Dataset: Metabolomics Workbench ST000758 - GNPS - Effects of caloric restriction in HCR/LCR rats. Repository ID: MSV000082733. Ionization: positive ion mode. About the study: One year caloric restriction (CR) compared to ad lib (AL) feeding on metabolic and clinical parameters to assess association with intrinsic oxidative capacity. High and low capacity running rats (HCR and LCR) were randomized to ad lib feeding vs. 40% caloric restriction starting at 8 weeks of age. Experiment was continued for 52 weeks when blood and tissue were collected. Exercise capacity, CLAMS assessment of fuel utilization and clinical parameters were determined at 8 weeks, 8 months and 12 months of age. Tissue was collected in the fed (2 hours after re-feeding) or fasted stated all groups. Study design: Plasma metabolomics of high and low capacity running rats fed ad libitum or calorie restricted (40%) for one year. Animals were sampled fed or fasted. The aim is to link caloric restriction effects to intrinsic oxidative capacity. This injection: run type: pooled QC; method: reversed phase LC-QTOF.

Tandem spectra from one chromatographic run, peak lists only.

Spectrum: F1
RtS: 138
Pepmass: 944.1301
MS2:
- m=944.1402;h=100.0
- m=546.3502;h=34.6
- m=816.0263;h=24.2
- m=524.3709;h=15.1
- m=901.4742;h=13.1
- m=487.2759;h=9.3
- m=562.3285;h=8.2
- m=546.3746;h=8.0
- m=104.1061;h=7.0
- m=525.3762;h=6.7
- m=818.5565;h=4.5
- m=687.3715;h=4.2
- m=687.9359;h=3.5
- m=414.3349;h=2.4

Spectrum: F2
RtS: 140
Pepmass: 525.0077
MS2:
- m=184.0735;h=100.0
- m=507.3641;h=26.4
- m=104.1080;h=21.8
- m=506.3605;h=19.2
- m=185.0764;h=17.2
- m=125.0000;h=8.8
- m=86.0978;h=5.6
- m=341.3052;h=4.1
- m=342.3092;h=3.7
- m=105.1109;h=3.2
- m=258.1105;h=2.7
- m=166.0625;h=2.2

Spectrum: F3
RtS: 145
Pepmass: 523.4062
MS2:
- m=184.0717;h=100.0
- m=506.3636;h=92.8
- m=185.0756;h=20.4
- m=104.1083;h=16.6
- m=505.3463;h=15.5
- m=125.0036;h=14.7
- m=59.0658;h=11.5
- m=521.6750;h=5.7
- m=507.3684;h=5.6
- m=463.2242;h=5.4
- m=86.0928;h=3.5
- m=506.3383;h=2.8

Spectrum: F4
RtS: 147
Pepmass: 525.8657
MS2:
- m=184.0735;h=100.0
- m=507.3637;h=46.6
- m=185.0765;h=28.6
- m=104.1080;h=21.9
- m=124.9999;h=9.6
- m=342.3083;h=6.3
- m=105.1109;h=5.8
- m=86.0978;h=5.7
- m=523.6939;h=3.2
- m=508.3657;h=2.9
- m=448.2891;h=2.7
- m=258.1098;h=2.3
- m=166.0624;h=2.2

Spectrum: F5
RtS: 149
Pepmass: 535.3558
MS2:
- m=535.3553;h=100.0
- m=524.3713;h=57.9
- m=506.3600;h=23.4
- m=487.2773;h=19.2
- m=104.1071;h=10.4
- m=184.0733;h=7.4
- m=508.3249;h=6.2
- m=490.3148;h=5.7
- m=341.3061;h=4.9
- m=526.3541;h=4.0
- m=86.0975;h=2.1
- m=365.2061;h=1.8
- m=505.8214;h=1.7
- m=356.1996;h=1.7

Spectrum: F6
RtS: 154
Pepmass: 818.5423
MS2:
- m=818.5410;h=100.0
- m=524.3650;h=10.3
- m=184.0746;h=6.2
- m=547.3423;h=4.7
- m=182.1921;h=4.7
- m=800.5179;h=4.1
- m=800.5764;h=4.0
- m=546.3762;h=3.6
- m=760.4294;h=2.9
- m=660.2747;h=2.7
- m=800.5543;h=2.4
- m=556.3522;h=2.3
- m=801.5967;h=2.2
- m=535.8572;h=2.1

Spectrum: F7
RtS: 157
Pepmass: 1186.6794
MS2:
- m=550.3861;h=100.0
- m=532.2759;h=84.0
- m=531.2711;h=47.7
- m=533.2780;h=45.5
- m=549.3038;h=9.3
- m=550.3053;h=6.3
- m=548.3023;h=5.7
- m=638.3119;h=3.9
- m=398.2049;h=3.2
- m=397.1994;h=3.0
- m=119.0862;h=3.0
- m=637.3013;h=2.5

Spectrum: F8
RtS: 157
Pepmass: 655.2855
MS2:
- m=638.3048;h=100.0
- m=582.2424;h=37.0
- m=581.2408;h=18.3
- m=637.3035;h=15.5
- m=526.1816;h=13.7
- m=525.1779;h=7.8
- m=393.0859;h=4.3
- m=337.0240;h=3.7
- m=394.0899;h=3.3
- m=639.9594;h=3.1
- m=636.2594;h=2.8
- m=470.1205;h=2.6
- m=639.3229;h=2.3
- m=338.0271;h=2.1

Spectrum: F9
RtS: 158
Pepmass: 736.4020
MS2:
- m=736.4067;h=100.0
- m=100.1141;h=7.8
- m=637.3082;h=2.4
- m=714.2560;h=1.5
- m=184.0730;h=1.1
- m=83.0923;h=0.9
- m=582.2385;h=0.7

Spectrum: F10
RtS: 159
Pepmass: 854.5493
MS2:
- m=854.5475;h=100.0
- m=836.5409;h=23.7
- m=184.0744;h=12.0
- m=637.3019;h=5.8
- m=818.5245;h=5.6
- m=735.2664;h=4.5
- m=794.3092;h=3.0
- m=818.5473;h=2.6
- m=654.3268;h=2.5
- m=800.5095;h=2.1
- m=810.5557;h=1.8
- m=738.4827;h=1.5
- m=735.2867;h=1.4
- m=630.4169;h=1.4

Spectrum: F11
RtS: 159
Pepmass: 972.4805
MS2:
- m=637.3016;h=100.0
- m=654.3290;h=38.1
- m=581.2407;h=19.6
- m=972.4768;h=18.9
- m=638.3099;h=7.6
- m=525.1786;h=3.3
- m=655.3326;h=2.2

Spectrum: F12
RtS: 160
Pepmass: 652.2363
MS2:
- m=635.2896;h=100.0
- m=184.0728;h=24.0
- m=637.2885;h=7.4
- m=579.2350;h=5.1

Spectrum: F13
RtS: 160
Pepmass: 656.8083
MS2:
- m=639.3085;h=100.0
- m=583.2478;h=45.7
- m=582.2443;h=11.3
- m=527.1837;h=10.3
- m=640.3120;h=8.0
- m=637.3024;h=7.3
- m=526.1824;h=5.3
- m=638.3020;h=3.5
- m=581.2385;h=3.5
- m=584.2497;h=2.9
- m=394.0899;h=2.1

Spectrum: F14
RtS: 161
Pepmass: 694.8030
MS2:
- m=637.3001;h=100.0
- m=694.8035;h=63.7
- m=686.2833;h=43.7
- m=581.2395;h=35.8
- m=656.2783;h=32.6
- m=665.2803;h=15.0
- m=59.0623;h=7.7
- m=579.5331;h=7.6
- m=656.7673;h=6.8
- m=337.0237;h=5.6
- m=686.7862;h=5.1
- m=525.1959;h=5.1
- m=677.3980;h=5.1
- m=525.1716;h=4.4

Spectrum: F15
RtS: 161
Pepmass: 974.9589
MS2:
- m=637.3019;h=100.0
- m=974.9605;h=72.2
- m=659.2838;h=55.5
- m=638.3043;h=52.1
- m=639.3087;h=42.4
- m=654.3279;h=21.5
- m=640.3114;h=19.3
- m=581.2393;h=14.0
- m=655.3322;h=12.1
- m=582.2442;h=9.2
- m=656.3329;h=8.9
- m=641.3138;h=5.9
- m=583.2448;h=5.7
- m=657.3349;h=4.7

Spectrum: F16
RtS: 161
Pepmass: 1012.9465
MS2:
- m=974.4265;h=100.0
- m=1012.9435;h=28.1
- m=974.9277;h=19.6
- m=637.3044;h=14.4
- m=376.3146;h=10.9
- m=735.2764;h=4.5
- m=659.2935;h=3.4
- m=581.2419;h=3.0
- m=638.2996;h=2.5
- m=736.4087;h=2.2

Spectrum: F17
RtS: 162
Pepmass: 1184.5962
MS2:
- m=531.2725;h=100.0
- m=1184.5945;h=44.8
- m=548.2972;h=11.0
- m=637.3040;h=9.1
- m=397.1994;h=5.3
- m=654.3314;h=3.2
- m=119.0852;h=2.7
- m=411.1803;h=2.6

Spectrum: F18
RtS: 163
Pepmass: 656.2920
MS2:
- m=639.3094;h=100.0
- m=583.2483;h=36.7
- m=582.2459;h=13.4
- m=527.1865;h=8.7
- m=638.3083;h=7.7
- m=526.1831;h=5.1
- m=637.2941;h=2.2

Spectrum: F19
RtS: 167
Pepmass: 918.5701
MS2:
- m=637.3030;h=100.0
- m=918.5767;h=81.7
- m=581.2421;h=24.4
- m=525.1810;h=3.7
- m=282.2787;h=3.5

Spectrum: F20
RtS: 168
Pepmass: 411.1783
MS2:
- m=411.1808;h=100.0
- m=133.0641;h=64.6
- m=355.2018;h=36.2
- m=149.0227;h=27.1
- m=394.2232;h=24.1
- m=243.1033;h=16.1
- m=310.2145;h=15.8
- m=150.0300;h=14.1
- m=231.0803;h=12.8
- m=394.1952;h=7.1
- m=393.3242;h=7.1
- m=175.0135;h=5.9
- m=59.0612;h=5.8
- m=351.2177;h=5.6

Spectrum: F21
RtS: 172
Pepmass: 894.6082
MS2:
- m=347.3162;h=100.0
- m=364.3426;h=91.7
- m=894.6199;h=67.1
- m=876.5464;h=52.3
- m=531.2685;h=51.7
- m=433.1504;h=48.8
- m=151.0955;h=40.9
- m=184.0722;h=32.7
- m=538.2788;h=23.6
- m=532.2651;h=22.7
- m=548.3060;h=19.9
- m=832.5343;h=19.6
- m=553.2723;h=19.2
- m=835.4780;h=17.7

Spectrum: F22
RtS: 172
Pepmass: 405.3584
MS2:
- m=345.2895;h=100.0
- m=259.0337;h=57.8
- m=321.1603;h=51.1
- m=259.1518;h=42.5
- m=296.2310;h=30.9
- m=370.3374;h=24.4
- m=198.9743;h=17.9
- m=158.1000;h=15.9
- m=149.0240;h=15.5
- m=388.3187;h=12.5
- m=387.3237;h=12.5
- m=285.0157;h=10.7
- m=59.0625;h=10.5
- m=278.2195;h=5.3

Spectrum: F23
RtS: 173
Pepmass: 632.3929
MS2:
- m=632.3862;h=100.0
- m=102.1283;h=36.4
- m=533.2759;h=14.7
- m=532.2831;h=8.0
- m=119.0868;h=4.5
- m=531.2807;h=3.0
- m=100.1149;h=2.8
- m=572.3694;h=2.1
- m=385.3624;h=1.7
- m=101.1158;h=1.7
- m=614.3411;h=1.6
- m=555.2503;h=1.5
- m=367.3228;h=1.3
- m=573.2781;h=1.0

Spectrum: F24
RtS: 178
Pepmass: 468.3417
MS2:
- m=468.3423;h=100.0
- m=425.2990;h=17.3
- m=450.3322;h=14.5
- m=283.1761;h=6.4
- m=327.3279;h=3.2
- m=62.0634;h=2.0
- m=133.0844;h=1.8
- m=296.3249;h=1.8
- m=127.1108;h=1.7
- m=177.1103;h=1.5
- m=451.3668;h=1.5
- m=294.3099;h=1.4
- m=451.4032;h=1.2
- m=451.3446;h=1.1

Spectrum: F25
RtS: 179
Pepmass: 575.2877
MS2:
- m=433.1538;h=100.0
- m=575.2921;h=17.5
- m=377.0914;h=17.1
- m=335.1766;h=15.4
- m=279.1141;h=8.4
- m=321.0283;h=6.8
- m=271.2029;h=4.1
- m=223.0531;h=3.3
- m=215.1423;h=2.1

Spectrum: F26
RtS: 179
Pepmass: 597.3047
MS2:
- m=597.3076;h=100.0
- m=537.2817;h=21.5
- m=455.1341;h=11.8
- m=59.0628;h=9.2
- m=403.2071;h=3.5
- m=473.1469;h=2.1
- m=269.1321;h=1.2
- m=555.2890;h=0.8
- m=219.1762;h=0.7
- m=555.2734;h=0.7
- m=555.3210;h=0.5

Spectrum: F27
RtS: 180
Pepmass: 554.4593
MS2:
- m=371.1005;h=100.0
- m=355.0695;h=75.0
- m=554.4625;h=26.8
- m=223.0629;h=25.3
- m=281.0512;h=21.9
- m=266.9978;h=15.8
- m=537.4313;h=8.7
- m=537.1491;h=7.4
- m=207.0308;h=7.0
- m=297.0814;h=6.5
- m=285.0082;h=5.5
- m=519.1365;h=4.4
- m=420.1853;h=4.4
- m=299.0602;h=3.8

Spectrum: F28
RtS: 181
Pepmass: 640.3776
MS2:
- m=640.3741;h=100.0
- m=102.1284;h=17.8
- m=554.2352;h=13.4
- m=383.3367;h=7.0
- m=622.2956;h=4.3
- m=553.4257;h=4.0
- m=367.3209;h=3.3
- m=584.2368;h=3.1
- m=543.4383;h=3.0
- m=297.2156;h=2.2
- m=367.3398;h=1.6
- m=498.3341;h=1.0

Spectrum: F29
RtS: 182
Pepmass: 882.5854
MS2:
- m=882.5809;h=100.0
- m=864.5731;h=46.4
- m=846.5587;h=38.6
- m=828.5560;h=17.9
- m=184.0714;h=16.2
- m=538.2841;h=4.0
- m=660.4172;h=3.0
- m=698.4586;h=2.5
- m=537.2825;h=2.2
- m=756.4865;h=1.9
- m=698.4791;h=1.9
- m=766.4905;h=1.6
- m=823.5420;h=1.5
- m=351.3008;h=1.5

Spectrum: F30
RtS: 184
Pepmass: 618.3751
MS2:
- m=618.3768;h=100.0
- m=88.1127;h=43.8
- m=531.2714;h=15.8
- m=88.0782;h=3.3
- m=435.1610;h=2.9
- m=369.3467;h=2.5
- m=119.0852;h=2.1
- m=235.1466;h=2.0
- m=601.4205;h=1.8
- m=531.4752;h=1.7
- m=133.0652;h=1.3
- m=397.1956;h=1.1

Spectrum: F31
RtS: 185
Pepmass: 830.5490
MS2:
- m=830.5523;h=100.0
- m=812.5456;h=20.6
- m=531.2751;h=12.0
- m=184.0722;h=11.6
- m=794.5377;h=4.1
- m=794.5099;h=1.6
- m=496.3419;h=0.9
- m=548.2969;h=0.8
- m=263.1252;h=0.6
- m=119.0843;h=0.6
- m=125.0008;h=0.6
- m=650.5181;h=0.6
- m=827.8775;h=0.5
- m=133.0647;h=0.5

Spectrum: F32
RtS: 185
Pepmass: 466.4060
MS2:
- m=449.3838;h=100.0
- m=466.4116;h=81.0
- m=431.3255;h=37.1
- m=239.1524;h=21.3
- m=133.0836;h=13.6
- m=89.0608;h=11.3
- m=413.3265;h=9.9
- m=294.3142;h=7.2
- m=253.1647;h=6.6
- m=177.1079;h=6.5
- m=424.2457;h=5.7
- m=448.2907;h=4.4
- m=431.3473;h=4.3
- m=406.3071;h=4.2

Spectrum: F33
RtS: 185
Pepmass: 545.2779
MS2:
- m=435.1692;h=100.0
- m=545.2808;h=40.3
- m=229.0023;h=26.6
- m=183.0421;h=14.2
- m=379.1046;h=9.0
- m=433.7533;h=3.3
- m=165.0308;h=3.1
- m=397.1941;h=2.9
- m=425.2637;h=2.2
- m=417.1765;h=2.1

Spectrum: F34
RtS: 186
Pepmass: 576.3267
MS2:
- m=531.2754;h=100.0
- m=576.3343;h=42.3
- m=119.0852;h=30.3
- m=434.1534;h=14.6
- m=397.1982;h=14.4
- m=263.1263;h=10.1
- m=411.1864;h=7.7
- m=133.0647;h=7.6
- m=496.4176;h=3.6
- m=279.1212;h=3.4
- m=378.0962;h=2.4
- m=383.2326;h=2.1

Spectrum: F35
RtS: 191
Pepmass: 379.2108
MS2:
- m=149.0226;h=100.0
- m=149.0373;h=23.6
- m=101.0600;h=19.4
- m=362.3162;h=18.4
- m=151.0947;h=13.9
- m=344.2617;h=12.0
- m=337.3235;h=11.8
- m=319.3091;h=11.5
- m=119.0876;h=10.5
- m=89.0583;h=9.1
- m=71.1010;h=8.2
- m=55.0542;h=2.4

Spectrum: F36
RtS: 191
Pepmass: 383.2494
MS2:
- m=323.2249;h=100.0
- m=383.2543;h=47.8
- m=341.2361;h=37.3
- m=359.2531;h=2.3

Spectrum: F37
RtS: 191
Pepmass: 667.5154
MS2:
- m=667.5179;h=100.0
- m=607.4930;h=19.9
- m=323.2246;h=18.7
- m=309.2086;h=15.7
- m=341.2377;h=8.9
- m=327.2188;h=6.2
- m=383.2458;h=4.8
- m=625.5033;h=2.4
- m=401.2625;h=0.9
- m=359.2459;h=0.7
- m=665.3630;h=0.7
- m=345.2363;h=0.7
- m=649.5005;h=0.6
- m=665.3981;h=0.6

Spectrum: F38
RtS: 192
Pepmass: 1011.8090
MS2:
- m=1011.8099;h=100.0
- m=667.5173;h=94.3
- m=727.5383;h=14.4
- m=951.7872;h=4.3
- m=685.5283;h=4.3
- m=309.2095;h=3.2
- m=635.4946;h=2.8
- m=653.5022;h=2.8

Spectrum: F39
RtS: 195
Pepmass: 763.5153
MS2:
- m=763.5116;h=100.0
- m=727.5395;h=25.1
- m=653.5071;h=17.3
- m=309.2085;h=11.8
- m=635.4915;h=11.4
- m=383.2480;h=11.0
- m=401.2595;h=9.6
- m=419.2230;h=6.8
- m=327.2244;h=5.4
- m=667.5123;h=2.9
- m=705.4955;h=1.4
- m=560.2526;h=1.1
- m=475.3001;h=1.1
- m=345.2278;h=1.0

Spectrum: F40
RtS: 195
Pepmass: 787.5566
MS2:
- m=787.5563;h=100.0
- m=443.2681;h=96.1
- m=727.5374;h=39.3
- m=667.5168;h=29.2
- m=309.2094;h=16.3
- m=383.2485;h=9.1
- m=635.4902;h=8.7
- m=653.4969;h=7.2
- m=327.2211;h=6.6
- m=401.2592;h=6.5
- m=461.2776;h=4.1
- m=785.0151;h=3.5
- m=607.4922;h=2.3

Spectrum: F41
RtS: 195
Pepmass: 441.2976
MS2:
- m=441.3031;h=100.0
- m=323.2263;h=44.7
- m=137.0963;h=28.5
- m=177.1279;h=16.0
- m=341.2310;h=13.4
- m=381.2593;h=12.0
- m=219.1329;h=9.1
- m=149.1310;h=6.0
- m=135.0802;h=5.3
- m=413.3108;h=5.0
- m=406.4077;h=4.9
- m=358.2378;h=4.6
- m=424.3252;h=3.8
- m=383.2474;h=3.6

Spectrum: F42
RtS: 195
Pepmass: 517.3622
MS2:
- m=517.3594;h=100.0
- m=59.0628;h=19.8
- m=119.0821;h=7.3
- m=385.3396;h=5.8
- m=322.2161;h=5.3
- m=59.0722;h=3.4
- m=499.3758;h=3.3
- m=377.0957;h=2.9

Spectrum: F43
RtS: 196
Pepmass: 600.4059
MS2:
- m=600.4031;h=100.0
- m=220.1774;h=53.4
- m=221.1808;h=37.3
- m=219.1726;h=29.1
- m=222.1842;h=14.8
- m=583.3715;h=6.8
- m=541.3331;h=4.6
- m=541.3105;h=4.0
- m=415.2634;h=3.5
- m=507.3791;h=2.9
- m=415.2453;h=2.7
- m=339.2926;h=2.4
- m=583.4301;h=2.1
- m=59.0630;h=1.3

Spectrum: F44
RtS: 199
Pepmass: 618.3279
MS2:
- m=618.3268;h=100.0
- m=367.3272;h=5.4
- m=558.4214;h=4.4
- m=561.0920;h=1.9
- m=88.1139;h=1.9
- m=541.2947;h=1.9
- m=439.3627;h=1.1
- m=213.1389;h=0.8
- m=565.3860;h=0.6
- m=383.3356;h=0.5

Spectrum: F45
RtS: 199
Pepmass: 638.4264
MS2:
- m=638.4265;h=100.0
- m=59.0622;h=14.2
- m=621.3069;h=9.9
- m=582.2424;h=6.8
- m=184.0728;h=4.1
- m=525.1727;h=3.8
- m=582.3087;h=3.8
- m=526.1871;h=1.9
- m=353.2013;h=1.6
- m=509.1924;h=1.4
- m=582.2689;h=1.0
- m=621.3354;h=0.5

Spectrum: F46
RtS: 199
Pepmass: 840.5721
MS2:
- m=840.5699;h=100.0
- m=822.5626;h=67.9
- m=804.5473;h=52.6
- m=184.0731;h=19.5
- m=714.4681;h=3.5
- m=674.4450;h=2.3

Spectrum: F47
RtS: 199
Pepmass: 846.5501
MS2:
- m=846.5523;h=100.0
- m=829.3462;h=94.3
- m=551.2311;h=14.5
- m=184.0733;h=10.3
- m=279.1234;h=6.8
- m=828.5510;h=6.3
- m=828.5231;h=6.2
- m=695.2732;h=5.7
- m=397.2028;h=4.0
- m=119.0848;h=2.9
- m=133.0637;h=2.3
- m=263.1297;h=2.0
- m=810.5379;h=1.9

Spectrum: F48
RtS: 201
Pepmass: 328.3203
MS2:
- m=328.3182;h=100.0
- m=311.2240;h=13.2
- m=62.0628;h=8.1
- m=311.2879;h=8.0
- m=311.2952;h=6.9
- m=293.2065;h=5.4
- m=117.0763;h=4.8
- m=293.2188;h=3.9
- m=283.2504;h=3.9
- m=275.1688;h=3.8
- m=275.1968;h=3.8
- m=311.2578;h=3.1
- m=169.0682;h=3.0
- m=198.0916;h=2.4

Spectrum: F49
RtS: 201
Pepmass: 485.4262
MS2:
- m=485.4310;h=100.0
- m=468.2134;h=47.9
- m=425.3531;h=34.3
- m=100.1168;h=28.8
- m=323.2185;h=11.9
- m=324.2343;h=4.0

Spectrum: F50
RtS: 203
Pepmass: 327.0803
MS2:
- m=327.0790;h=100.0
- m=215.0343;h=13.5
- m=152.0629;h=8.7
- m=233.0401;h=8.6
- m=291.1938;h=5.5
- m=146.9177;h=3.9
- m=253.2509;h=3.8
- m=98.9859;h=3.6
- m=153.0643;h=3.0
- m=133.0987;h=2.8
- m=251.0450;h=2.5
- m=206.9719;h=2.3
- m=151.0538;h=2.0
- m=59.0612;h=1.9

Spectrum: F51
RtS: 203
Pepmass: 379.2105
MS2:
- m=214.9544;h=100.0
- m=362.3290;h=62.7
- m=232.9659;h=45.3
- m=256.9688;h=44.0
- m=274.9743;h=41.6
- m=149.0225;h=33.7
- m=258.9679;h=17.7
- m=362.2448;h=13.9
- m=319.0031;h=13.1
- m=196.9443;h=12.8
- m=257.9695;h=11.8
- m=250.9724;h=11.6
- m=232.9506;h=11.2
- m=361.3549;h=10.4

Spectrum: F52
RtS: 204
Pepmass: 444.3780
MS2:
- m=444.3769;h=100.0
- m=427.3162;h=63.8
- m=324.2284;h=38.9
- m=59.0622;h=34.2
- m=426.2937;h=17.0
- m=384.2714;h=16.1
- m=342.2448;h=11.4
- m=184.0689;h=8.4
- m=399.3225;h=8.2
- m=384.3378;h=8.1
- m=184.0813;h=5.6
- m=384.2396;h=4.0
- m=81.0722;h=3.7
- m=175.9199;h=2.7

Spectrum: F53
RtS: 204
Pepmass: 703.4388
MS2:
- m=703.4367;h=100.0
- m=661.3224;h=35.2
- m=643.3132;h=15.0
- m=467.2647;h=5.8
- m=485.2833;h=5.3
- m=662.2912;h=4.8
- m=679.3303;h=2.4
- m=184.0729;h=1.8
- m=662.3262;h=1.1
- m=701.1920;h=0.9
- m=310.2188;h=0.9
- m=660.3004;h=0.9
- m=338.2493;h=0.8

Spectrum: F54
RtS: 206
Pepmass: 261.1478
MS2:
- m=98.9756;h=100.0
- m=99.9798;h=35.4
- m=140.0029;h=32.3
- m=158.9946;h=31.9
- m=244.2083;h=30.0
- m=141.0062;h=29.3
- m=160.0043;h=13.5
- m=201.0996;h=12.1
- m=201.0680;h=12.1
- m=141.0423;h=10.1
- m=160.0342;h=8.1
- m=116.9858;h=6.9
- m=220.0158;h=6.3
- m=201.0546;h=3.0

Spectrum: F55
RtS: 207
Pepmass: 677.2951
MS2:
- m=617.1785;h=100.0
- m=637.3151;h=47.2
- m=581.2566;h=23.1
- m=659.2888;h=21.1
- m=637.2912;h=18.2
- m=616.1780;h=11.0
- m=184.0785;h=9.3
- m=617.2990;h=8.5
- m=635.3262;h=6.9
- m=637.3498;h=5.2
- m=393.0880;h=4.1
- m=277.2225;h=3.4
- m=547.2465;h=3.2
- m=393.1116;h=2.7

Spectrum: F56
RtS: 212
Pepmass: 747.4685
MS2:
- m=618.3150;h=100.0
- m=747.4785;h=78.6
- m=729.5264;h=54.9
- m=674.3784;h=49.1
- m=562.2499;h=39.3
- m=506.1932;h=38.6
- m=177.0892;h=19.0
- m=730.4542;h=14.0
- m=382.1394;h=13.5
- m=730.4272;h=12.2
- m=687.3763;h=12.1
- m=276.0971;h=11.3
- m=184.0732;h=10.5
- m=185.0745;h=9.3

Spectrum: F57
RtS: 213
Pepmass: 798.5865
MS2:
- m=391.2830;h=100.0
- m=780.5414;h=66.7
- m=149.0238;h=19.1
- m=184.0724;h=12.7
- m=279.1584;h=9.4
- m=167.0333;h=7.0
- m=408.3076;h=5.3
- m=261.1465;h=4.2
- m=762.5210;h=2.9
- m=113.1334;h=2.6
- m=762.5504;h=2.1

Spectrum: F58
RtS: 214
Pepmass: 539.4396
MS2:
- m=539.4439;h=100.0
- m=59.0627;h=30.4
- m=184.0734;h=18.2
- m=522.3243;h=16.1
- m=479.3239;h=15.1
- m=419.2338;h=14.8
- m=522.2145;h=12.6
- m=479.2616;h=12.1
- m=522.1234;h=10.2
- m=503.4528;h=9.3
- m=521.3945;h=8.6
- m=479.2877;h=7.5
- m=230.2486;h=7.1
- m=283.1695;h=7.0

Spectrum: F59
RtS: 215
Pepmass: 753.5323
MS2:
- m=413.2649;h=100.0
- m=363.2498;h=56.4
- m=693.4136;h=31.8
- m=718.4569;h=25.7
- m=736.4951;h=18.1
- m=717.4182;h=15.6
- m=391.2789;h=14.0
- m=184.0745;h=12.7
- m=693.4746;h=12.6
- m=691.7208;h=9.9
- m=353.2227;h=9.4
- m=736.3747;h=9.1
- m=735.5121;h=9.0
- m=693.3542;h=8.8

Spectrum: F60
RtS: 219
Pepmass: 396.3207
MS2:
- m=396.3244;h=100.0
- m=149.0229;h=75.5
- m=379.2086;h=36.4
- m=261.1479;h=13.8
- m=379.3130;h=7.0
- m=249.0755;h=5.6
- m=101.0595;h=4.6
- m=71.0858;h=3.5
- m=361.2118;h=3.5
- m=113.1339;h=2.6
- m=289.2514;h=2.5
- m=57.0727;h=2.2
- m=55.0554;h=2.0
- m=154.0324;h=1.8
